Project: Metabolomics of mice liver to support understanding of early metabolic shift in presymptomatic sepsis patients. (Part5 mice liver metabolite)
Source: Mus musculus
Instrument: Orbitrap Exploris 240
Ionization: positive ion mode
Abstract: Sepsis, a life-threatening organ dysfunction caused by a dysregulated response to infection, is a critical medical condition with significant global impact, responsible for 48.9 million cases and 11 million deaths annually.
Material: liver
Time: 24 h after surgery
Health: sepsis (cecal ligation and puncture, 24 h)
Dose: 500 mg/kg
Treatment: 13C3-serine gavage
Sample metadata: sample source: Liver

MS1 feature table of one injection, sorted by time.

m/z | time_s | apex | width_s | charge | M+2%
442.790 | 375 | 7.9e5 | 3 | - | -
343.198 | 375 | 6.4e5 | 3 | - | -
662.573 | 375 | 5.7e5 | 3 | - | -
332.182 | 375 | 5.5e5 | 5 | - | -
548.983 | 375 | 5.5e5 | 3 | - | -
662.374 | 375 | 5.4e5 | 5 | - | -
662.773 | 375 | 5.3e5 | 3 | - | -
668.759 | 375 | 5.2e5 | 3 | - | -
317.111 | 375 | 4.5e5 | 3 | - | -
793.972 | 375 | 4.4e5 | 3 | - | -
285.124 | 375 | 3.2e5 | 3 | - | -
668.558 | 375 | 3.2e5 | 3 | - | -
576.829 | 375 | 2.8e5 | 6 | - | -
365.181 | 375 | 2.7e5 | 3 | - | -
669.161 | 375 | 2.7e5 | 3 | - | -
589.313 | 375 | 2.6e5 | 3 | - | -
600.278 | 375 | 2.5e5 | 3 | - | -
332.218 | 376 | 2.0e6 | 3 | - | -
708.405 | 376 | 1.5e6 | 3 | 1 | -
274.176 | 376 | 9.7e5 | 3 | - | -
354.200 | 376 | 9.0e5 | 3 | - | -
508.272 | 376 | 8.3e5 | 3 | 3 | -
239.137 | 376 | 7.9e5 | 3 | - | -
530.294 | 376 | 7.2e5 | 3 | - | -
551.283 | 376 | 6.9e5 | 3 | - | -
296.158 | 376 | 5.6e5 | 3 | - | -
185.128 | 376 | 4.4e5 | 3 | - | -
715.365 | 376 | 3.5e5 | 3 | - | -
637.357 | 376 | 3.4e5 | 3 | - | -
515.793 | 376 | 2.9e5 | 3 | - | -
376.190 | 376 | 2.7e5 | 3 | - | -
423.260 | 376 | 2.5e5 | 4 | - | -
730.039 | 376 | 2.1e5 | 5 | 3 | -
297.144 | 376 | 7.4e5 | 3 | - | -
419.244 | 376 | 5.9e5 | 3 | - | -
761.907 | 376 | 3.8e5 | 3 | - | -
431.250 | 376 | 2.4e5 | 3 | - | -
599.319 | 376 | 2.0e5 | 3 | - | -
362.218 | 377 | 1.2e6 | 3 | - | -
329.218 | 377 | 1.1e6 | 3 | - | -
748.715 | 377 | 8.5e5 | 3 | 3 | -
689.360 | 377 | 7.9e5 | 3 | - | -
805.907 | 377 | 5.7e5 | 3 | - | -
560.999 | 377 | 5.3e5 | 3 | - | -
447.245 | 377 | 4.4e5 | 3 | - | -
209.138 | 377 | 4.2e5 | 3 | - | -
264.142 | 377 | 3.9e5 | 4 | - | -
604.704 | 377 | 3.6e5 | 3 | 3 | -
689.694 | 377 | 3.2e5 | 3 | - | -
362.193 | 377 | 3.2e5 | 2 | - | -
581.988 | 377 | 2.8e5 | 4 | 3 | -
357.213 | 377 | 2.7e5 | 14 | - | -
536.811 | 377 | 2.5e5 | 4 | - | -
602.315 | 377 | 2.5e5 | 4 | - | -
550.291 | 377 | 2.2e5 | 3 | - | -
354.165 | 377 | 2.0e5 | 4 | - | -
701.372 | 378 | 2.0e6 | 3 | - | -
701.573 | 378 | 1.8e6 | 3 | - | -
695.386 | 378 | 1.6e6 | 3 | - | -
527.355 | 378 | 1.5e6 | 3 | - | -
701.773 | 378 | 1.5e6 | 3 | - | -
326.169 | 378 | 1.5e6 | 3 | - | -
348.138 | 378 | 1.5e6 | 3 | - | -
701.171 | 378 | 1.4e6 | 3 | - | -
625.003 | 378 | 1.3e6 | 3 | 3 | -
868.730 | 378 | 1.1e6 | 3 | - | -
876.464 | 378 | 1.0e6 | 2 | 2 | -
694.785 | 378 | 9.9e5 | 3 | - | -
76.755 | 378 | 9.6e5 | 2 | - | -
76.733 | 378 | 9.4e5 | 2 | - | -
493.709 | 378 | 8.9e5 | 2 | - | -
584.812 | 378 | 8.3e5 | 3 | - | -
695.586 | 378 | 8.1e5 | 3 | - | -
584.644 | 378 | 7.4e5 | 3 | - | -
707.714 | 378 | 7.1e5 | 2 | 3 | -
215.139 | 378 | 7.0e5 | 2 | - | -
701.974 | 378 | 6.7e5 | 2 | - | -
493.565 | 378 | 6.6e5 | 3 | - | -
876.213 | 378 | 6.5e5 | 3 | 2 | -
705.969 | 378 | 5.9e5 | 3 | - | -
570.805 | 378 | 5.8e5 | 3 | 2 | -
579.322 | 378 | 4.7e5 | 3 | - | -
584.478 | 378 | 3.8e5 | 2 | - | -
667.358 | 378 | 3.0e5 | 3 | - | -
798.080 | 378 | 2.9e5 | 3 | 3 | -
872.475 | 378 | 2.8e5 | 3 | - | -
396.210 | 378 | 2.2e5 | 3 | - | -
868.480 | 378 | 1.4e6 | 3 | 2 | -
486.309 | 378 | 8.1e5 | 3 | 3 | -
606.323 | 378 | 8.0e5 | 3 | - | -
648.682 | 378 | 7.9e5 | 3 | 3 | -
441.788 | 378 | 7.7e5 | 4 | 2 | -
358.208 | 378 | 7.4e5 | 3 | - | -
475.252 | 378 | 7.2e5 | 3 | - | -
481.941 | 378 | 7.0e5 | 3 | 3 | -
293.150 | 378 | 6.9e5 | 3 | - | -
497.234 | 378 | 6.7e5 | 3 | - | -
282.169 | 378 | 6.1e5 | 3 | - | -
539.302 | 378 | 5.5e5 | 3 | - | -
868.229 | 378 | 5.2e5 | 3 | 1 | -
568.647 | 378 | 4.5e5 | 3 | - | -
722.408 | 378 | 4.2e5 | 3 | - | -
427.255 | 378 | 3.8e5 | 3 | - | -
227.175 | 378 | 3.8e5 | 5 | - | -
386.246 | 378 | 3.6e5 | 2 | - | -
729.461 | 378 | 3.5e5 | 3 | - | -
814.669 | 378 | 2.4e5 | 3 | - | -
531.293 | 378 | 2.4e5 | 4 | - | -
169.086 | 378 | 2.2e5 | 5 | - | -
577.329 | 378 | 1.9e5 | 5 | - | -
534.262 | 379 | 2.0e6 | 3 | 2 | -
72.081 | 379 | 1.9e6 | 3 | - | -
213.160 | 379 | 1.2e6 | 3 | - | -
324.190 | 379 | 9.6e5 | 3 | - | -
566.336 | 379 | 6.4e5 | 3 | - | -
720.373 | 379 | 6.2e5 | 3 | - | -
269.126 | 379 | 5.6e5 | 2 | - | -
132.102 | 379 | 5.5e5 | 3 | - | -
615.653 | 379 | 5.4e5 | 3 | 3 | -
337.203 | 379 | 4.8e5 | 3 | - | -
668.023 | 379 | 4.3e5 | 3 | 3 | -
563.330 | 379 | 3.8e5 | 3 | - | -
830.969 | 379 | 2.9e5 | 3 | - | -
705.398 | 379 | 2.7e5 | 3 | - | -
500.356 | 380 | 1.6e6 | 3 | - | -
470.334 | 380 | 1.5e6 | 3 | - | -
295.165 | 380 | 1.4e6 | 3 | - | -
235.670 | 380 | 1.3e6 | 3 | - | -
409.208 | 380 | 1.2e6 | 3 | - | -
368.229 | 380 | 1.2e6 | 3 | - | -
642.315 | 380 | 1.1e6 | 3 | - | -
468.288 | 380 | 1.1e6 | 3 | - | -
704.996 | 380 | 9.1e5 | 3 | - | -
379.712 | 380 | 8.7e5 | 3 | - | -
359.265 | 380 | 7.8e5 | 3 | - | -
612.845 | 380 | 7.3e5 | 3 | - | -
300.192 | 380 | 6.5e5 | 5 | - | -
704.796 | 380 | 6.4e5 | 3 | - | -
289.116 | 380 | 6.0e5 | 3 | - | -
880.993 | 380 | 5.7e5 | 3 | - | -
880.743 | 380 | 5.7e5 | 3 | - | -
705.197 | 380 | 5.6e5 | 3 | - | -
549.315 | 380 | 4.8e5 | 2 | - | -
477.621 | 380 | 4.7e5 | 3 | - | -
546.965 | 380 | 4.4e5 | 3 | 3 | -
423.224 | 380 | 3.5e5 | 4 | - | -
322.175 | 380 | 2.4e5 | 3 | - | -
417.234 | 380 | 2.3e5 | 7 | - | -
120.081 | 380 | 1.7e6 | 3 | - | -
750.884 | 380 | 1.6e6 | 3 | 2 | -
259.105 | 380 | 1.6e6 | 3 | - | -
387.272 | 380 | 7.0e5 | 3 | - | -
392.182 | 380 | 5.7e5 | 3 | - | -
378.203 | 380 | 4.6e5 | 3 | - | -
500.923 | 380 | 4.2e5 | 5 | 3 | -
877.461 | 380 | 3.7e5 | 5 | - | -
353.722 | 380 | 3.7e5 | 3 | - | -
658.345 | 380 | 3.0e5 | 3 | - | -
183.102 | 380 | 2.9e5 | 5 | - | -
670.369 | 380 | 2.6e5 | 3 | - | -
366.166 | 380 | 2.0e5 | 5 | - | -
130.159 | 381 | 1.6e6 | 3 | - | -
292.129 | 381 | 1.5e6 | 3 | - | -
678.339 | 381 | 1.5e6 | 3 | 2 | -
694.904 | 381 | 9.4e5 | 3 | 2 | -
450.749 | 381 | 9.2e5 | 3 | 2 | -
483.738 | 381 | 6.7e5 | 3 | 2 | -
659.384 | 381 | 5.5e5 | 3 | - | -
461.280 | 381 | 4.3e5 | 3 | - | -
321.192 | 381 | 3.9e5 | 3 | - | -
838.208 | 381 | 3.5e5 | 3 | - | -
837.956 | 381 | 3.5e5 | 2 | - | -
172.133 | 381 | 3.0e5 | 4 | - | -
418.265 | 381 | 2.0e5 | 3 | - | -
705.893 | 381 | 2.0e5 | 3 | 2 | -
114.091 | 382 | 1.9e6 | 3 | - | -
436.237 | 382 | 1.8e6 | 3 | 2 | -
441.264 | 382 | 1.5e6 | 3 | 2 | -
327.201 | 382 | 1.5e6 | 3 | - | -
537.327 | 382 | 1.1e6 | 3 | 2 | -
696.372 | 382 | 9.8e5 | 3 | 3 | -
467.734 | 382 | 9.4e5 | 3 | 2 | -
627.340 | 382 | 8.9e5 | 3 | 2 | -
573.813 | 382 | 8.7e5 | 3 | 2 | -
726.895 | 382 | 7.6e5 | 3 | 2 | -
731.394 | 382 | 7.1e5 | 3 | 3 | -
590.337 | 382 | 5.4e5 | 4 | - | -
396.213 | 382 | 4.4e5 | 3 | - | -
395.726 | 382 | 4.1e5 | 4 | 2 | -
187.108 | 382 | 3.7e5 | 3 | - | -
364.701 | 382 | 3.5e5 | 3 | - | -
473.204 | 382 | 3.3e5 | 3 | - | -
638.593 | 382 | 3.1e5 | 3 | - | -
569.804 | 382 | 2.9e5 | 3 | - | -
401.240 | 382 | 2.7e5 | 3 | - | -
561.957 | 382 | 2.6e5 | 3 | - | -
638.844 | 382 | 2.6e5 | 4 | - | -
840.038 | 382 | 2.5e5 | 3 | 2 | -
790.448 | 382 | 2.1e5 | 3 | - | -
638.343 | 382 | 2.0e5 | 3 | - | -
